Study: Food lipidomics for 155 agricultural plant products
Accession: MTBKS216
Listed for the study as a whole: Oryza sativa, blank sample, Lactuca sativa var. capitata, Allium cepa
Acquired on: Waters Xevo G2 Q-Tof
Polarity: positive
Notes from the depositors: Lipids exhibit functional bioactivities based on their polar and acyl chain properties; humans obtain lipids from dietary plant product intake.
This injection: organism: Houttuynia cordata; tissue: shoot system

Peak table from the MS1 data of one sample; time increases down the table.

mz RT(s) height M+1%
882.743 461 1.5e3 -
984.823 461 1.4e3 -
998.861 461 1.1e3 -
795.675 461 9.2e2 79
942.798 461 5.6e2 -
376.333 461 5.4e2 -
974.785 461 4.5e2 -
975.849 461 4.2e2 -
964.791 462 1.9e3 -
1271.013 462 8.9e2 83
912.796 462 4.9e2 -
893.766 462 4.7e2 -
714.518 462 4.6e2 -
929.833 462 4.6e2 -
965.794 464 2.0e3 -
908.767 464 1.9e3 -
1024.849 464 1.3e3 -
947.794 464 1.2e3 -
147.937 464 9.6e2 -
830.752 464 8.8e2 -
951.806 464 8.3e2 -
950.762 464 7.8e2 -
747.585 464 7.7e2 -
1012.825 464 6.1e2 -
1040.880 464 4.3e2 -
856.736 466 1.7e3 -
1001.859 466 1.2e3 -
1052.857 466 8.9e2 -
171.152 466 5.0e2 -
931.811 466 3.8e2 -
842.722 467 2.2e3 -
995.852 467 2.0e3 -
170.130 467 1.2e3 -
337.313 467 1.0e3 -
855.772 467 7.7e2 -
1153.960 467 6.8e2 -
944.841 467 6.0e2 -
1025.866 467 4.6e2 -
844.734 468 2.4e3 -
948.787 468 7.3e2 -
279.159 468 4.0e2 -
930.805 468 3.9e2 -
706.641 470 1.4e3 -
810.732 470 1.3e3 -
743.674 470 8.0e2 -
711.625 470 7.6e2 -
417.371 470 5.4e2 -
942.826 470 3.7e2 -
808.698 473 2.0e3 -
781.686 473 1.1e3 -
273.257 473 9.7e2 -
839.734 473 7.4e2 -
806.719 473 7.2e2 -
934.809 473 6.1e2 -
796.683 473 6.1e2 -
1053.877 473 5.9e2 -
750.641 475 2.4e3 -
1038.867 475 2.1e3 -
1077.894 475 1.1e3 -
125.112 475 4.8e2 -
884.758 476 1.5e3 68
953.811 476 1.4e3 -
710.627 476 1.2e3 -
1020.861 476 9.9e2 -
1050.888 476 6.1e2 91
853.750 476 5.4e2 -
971.838 476 4.6e2 -
860.757 476 4.3e2 -
895.765 477 1.2e3 -
987.837 477 1.1e3 -
1006.831 477 1.0e3 -
986.814 477 7.8e2 -
1000.845 477 6.8e2 -
171.147 477 5.1e2 -
944.785 477 4.7e2 -
1021.838 477 4.3e2 -
1003.812 477 3.2e2 -
1027.859 478 1.3e3 40
670.617 478 1.1e3 -
893.753 478 1.0e3 -
945.830 478 8.2e2 -
781.704 478 8.2e2 -
1355.123 478 5.5e2 -
980.830 478 5.2e2 -
1019.830 478 4.9e2 -
910.782 479 1.7e3 -
917.694 479 1.3e3 55
954.801 479 8.4e2 -
874.793 479 6.9e2 -
972.827 479 5.7e2 -
772.685 479 4.9e2 -
1299.043 479 4.1e2 111
833.735 479 3.8e2 -
710.687 479 3.5e2 -
796.735 479 3.2e2 -
784.548 479 3.0e2 -
999.858 479 2.9e2 -
1012.853 480 1.9e3 69
902.725 480 1.6e3 -
820.743 480 1.6e3 -
743.650 480 1.4e3 -
952.803 480 1.2e3 -
987.855 480 1.1e3 59
1078.915 480 1.0e3 -
970.803 480 9.5e2 -
986.873 480 9.0e2 -
901.758 480 8.8e2 -
771.692 480 8.1e2 -
873.588 480 7.5e2 -
795.680 480 6.7e2 -
1165.987 480 6.7e2 -
1341.090 480 6.5e2 -
753.666 480 6.4e2 -
1179.987 480 5.7e2 -
998.823 480 4.9e2 -
985.824 480 4.7e2 -
338.343 480 4.1e2 -
926.762 480 3.0e2 -
925.796 481 2.0e3 -
1026.863 481 1.3e3 -
147.933 481 1.3e3 -
697.610 481 1.1e3 -
970.820 481 1.0e3 -
188.961 481 7.6e2 -
949.775 481 5.1e2 -
644.586 481 4.4e2 -
1077.924 481 3.9e2 -
885.543 481 3.2e2 -
977.832 481 3.0e2 -
820.735 482 2.4e3 62
844.760 482 1.6e3 46
737.675 482 1.5e3 46
796.712 482 8.1e2 -
930.784 482 6.7e2 -
1179.940 482 6.1e2 -
403.356 482 4.2e2 -
943.808 482 3.1e2 -
1048.899 483 2.4e3 -
858.753 483 1.9e3 -
900.793 483 1.1e3 -
823.738 483 5.6e2 -
111.092 483 4.4e2 -
1341.060 483 4.1e2 -
879.775 483 3.9e2 -
837.759 483 3.7e2 -
957.816 483 3.1e2 -
933.774 483 2.9e2 -
170.132 484 1.2e3 -
728.644 484 1.1e3 -
1052.891 484 1.0e3 -
767.651 484 9.9e2 -
956.854 484 7.6e2 -
688.486 484 6.2e2 -
1178.966 484 5.1e2 -
1167.007 484 4.6e2 -
992.824 484 4.1e2 -
876.801 484 3.4e2 -
686.640 484 2.1e3 -
851.755 484 1.2e3 -
774.692 484 1.2e3 -
1300.199 484 1.1e3 -
1198.968 484 7.0e2 -
948.817 484 5.0e2 -
809.738 486 2.2e3 54
169.135 486 8.5e2 -
976.825 486 5.4e2 -
129.105 486 4.2e2 -
982.853 486 4.0e2 -
1076.920 486 3.1e2 -
390.350 487 8.1e2 -
951.830 487 8.0e2 -
551.426 487 7.2e2 -
1179.965 487 5.8e2 -
1542.166 487 5.4e2 -
993.855 487 4.8e2 -
942.828 487 3.4e2 -
910.800 487 9.8e2 -
643.590 487 7.3e2 -
827.775 487 6.3e2 -
538.443 487 5.9e2 -
823.762 487 5.2e2 -
978.852 487 3.6e2 -
743.626 487 3.3e2 -
1086.943 487 2.8e2 -
796.739 488 8.3e2 -
1001.857 488 4.6e2 -
816.738 489 1.3e3 -
1070.340 489 1.0e3 -
821.734 489 9.6e2 -
1050.933 489 7.5e2 -
217.196 489 7.5e2 -
1068.349 489 7.3e2 -
1182.006 489 5.3e2 -
850.775 489 5.3e2 -
785.663 489 4.6e2 -
1026.874 489 4.4e2 -
1103.939 489 3.4e2 -
1007.812 489 3.3e2 -
358.365 489 2.2e3 32
1034.894 489 1.4e3 -
711.614 489 1.1e3 -
149.025 489 9.1e2 -
375.324 489 9.0e2 -
858.784 489 8.4e2 -
964.803 489 8.3e2 -
767.637 489 8.2e2 -
274.262 489 7.5e2 -
169.137 489 6.9e2 -
712.636 489 6.8e2 -
111.095 489 5.8e2 -
886.576 489 5.2e2 -
976.860 489 4.4e2 -
139.123 489 4.0e2 -
756.551 489 3.7e2 -
149.134 489 3.3e2 -
947.818 489 9.5e2 -
719.490 489 7.7e2 -
715.618 489 6.2e2 -
541.466 489 6.0e2 -
994.853 489 5.3e2 -
365.340 489 5.0e2 -
920.782 489 5.0e2 -
740.635 489 4.1e2 -
851.788 489 3.6e2 -
569.489 489 3.4e2 -
163.150 489 3.2e2 -
391.292 489 1.6e3 -
924.796 489 1.5e3 -
795.715 489 1.2e3 -
1356.126 489 9.6e2 43
1024.886 489 9.0e2 58
773.522 489 7.5e2 -
873.587 489 6.8e2 -
685.644 489 6.0e2 -
1080.888 489 4.5e2 -
954.824 489 3.8e2 -
1027.865 489 3.7e2 -
203.180 489 3.2e2 -
774.514 489 2.9e2 -
188.957 490 6.8e2 -
859.796 490 6.5e2 -
177.168 490 4.8e2 -
946.763 490 2.7e2 -
409.382 490 1.4e3 27
910.785 490 9.3e2 -
869.786 490 8.7e2 -
948.799 490 8.0e2 86
1062.865 490 7.1e2 74
962.816 490 6.8e2 -
427.377 490 6.6e2 -
851.714 490 6.4e2 -
924.832 490 6.2e2 -
907.783 490 4.7e2 -
1178.988 490 4.0e2 -
905.797 490 3.9e2 -
1000.858 490 3.6e2 -
1082.903 490 3.3e2 -
1040.872 490 3.3e2 -
1036.926 491 9.9e2 -
1007.835 491 7.4e2 -
948.749 491 2.7e2 -
708.665 491 1.7e3 53
931.787 491 9.9e2 62
975.830 491 7.4e2 -
933.799 491 6.9e2 -
754.698 491 5.1e2 -
662.683 491 3.2e2 -
1094.957 491 3.1e2 -
875.790 492 1.9e3 53
808.724 492 1.4e3 -
391.285 492 1.1e3 -
873.569 492 1.0e3 -
916.805 492 8.5e2 -
925.828 492 7.5e2 -
1092.946 492 7.3e2 -
946.789 492 6.8e2 -
993.808 492 6.0e2 -
962.847 492 5.7e2 -
928.820 492 4.5e2 -
1164.997 492 4.2e2 -
887.776 493 2.0e3 89
1048.898 493 1.9e3 90
911.793 493 1.4e3 88
855.745 493 1.1e3 -
992.830 493 9.4e2 75
1008.845 493 9.1e2 -
962.865 493 6.5e2 -
956.837 493 6.1e2 -
427.382 493 5.5e2 -
787.746 493 4.3e2 -
1026.866 493 4.3e2 -
877.720 494 2.3e3 26
942.811 494 1.4e3 66
838.761 494 8.3e2 -
147.936 494 8.2e2 -
392.286 494 6.6e2 -
970.845 494 6.5e2 -
811.733 494 3.8e2 -
1033.884 494 2.9e2 -
988.852 495 1.8e3 -
417.373 495 1.1e3 -
697.654 495 6.2e2 -
919.736 495 4.1e2 -
1165.982 495 3.9e2 -
973.823 495 3.3e2 -
904.745 496 1.3e3 -
1050.923 496 1.2e3 -
928.802 496 7.9e2 -
1065.901 496 7.8e2 60
1029.891 496 6.2e2 -
1028.858 496 6.0e2 -
129.107 496 5.0e2 -
758.564 496 4.4e2 -
757.643 496 3.6e2 -
1047.882 497 1.0e3 -
1015.884 497 9.2e2 -
190.960 497 8.8e2 -
876.768 497 7.9e2 -
541.462 497 7.6e2 -
961.825 497 7.3e2 -
955.825 497 7.0e2 -
1003.815 497 5.0e2 -
1000.835 497 5.0e2 -
1014.866 498 1.4e3 -
797.730 498 1.4e3 -
982.850 498 6.3e2 62
987.854 498 5.4e2 -
834.753 499 1.4e3 -
954.848 499 9.3e2 -
713.632 499 7.7e2 -
541.474 499 5.3e2 -
1064.898 500 1.8e3 -
390.344 500 1.0e3 -
1066.909 500 8.2e2 -
760.702 500 5.6e2 -
167.035 500 2.7e2 -
713.658 501 1.8e3 -
977.802 501 1.2e3 -
979.825 501 8.7e2 -
747.604 501 8.3e2 -
1369.122 501 7.8e2 49
922.834 501 5.8e2 -
964.803 501 3.0e2 -
1465.185 501 2.8e2 -
969.851 502 9.7e2 -
965.807 502 7.7e2 -
906.793 502 6.9e2 -
946.814 502 5.0e2 -
1193.022 502 4.7e2 -
139.124 502 4.7e2 -
1054.920 502 4.5e2 -
794.729 502 2.9e2 -
739.673 503 2.2e3 -
644.635 503 2.2e3 35
188.957 503 8.5e2 -
726.672 503 6.2e2 -
681.626 503 5.9e2 -
828.743 503 5.0e2 -
882.781 503 3.0e2 -
1036.876 504 9.7e2 -
862.782 504 5.0e2 -
677.604 504 4.2e2 -
762.711 505 1.7e3 -
860.774 505 1.7e3 -
967.839 505 1.0e3 -
545.513 505 1.0e3 -
1078.954 505 9.6e2 -
764.736 505 5.9e2 -
1037.904 505 3.4e2 -
1541.197 505 3.2e2 -
114.090 505 2.7e2 -
886.802 505 1.9e3 -
391.282 505 1.3e3 -
995.866 505 1.2e3 -
1208.027 505 9.0e2 -
984.882 505 8.2e2 -
902.811 505 5.1e2 -
151.120 505 4.3e2 -
1010.873 505 4.3e2 -
803.722 505 4.1e2 -
409.379 505 3.8e2 -
714.502 505 3.4e2 -
823.757 505 2.0e3 46
763.720 505 1.4e3 -
850.791 505 1.1e3 -
1051.936 505 1.1e3 -
1202.348 505 7.6e2 -
1207.016 505 7.4e2 -
978.838 505 7.1e2 72
965.846 505 6.8e2 -
947.815 505 6.5e2 -
273.257 505 5.4e2 -
961.786 505 5.3e2 -
767.678 505 4.4e2 -
1195.034 505 3.9e2 -
997.870 505 3.8e2 -
810.745 506 1.7e3 -
966.836 506 1.2e3 -
1050.931 506 9.3e2 -
873.801 506 9.2e2 -
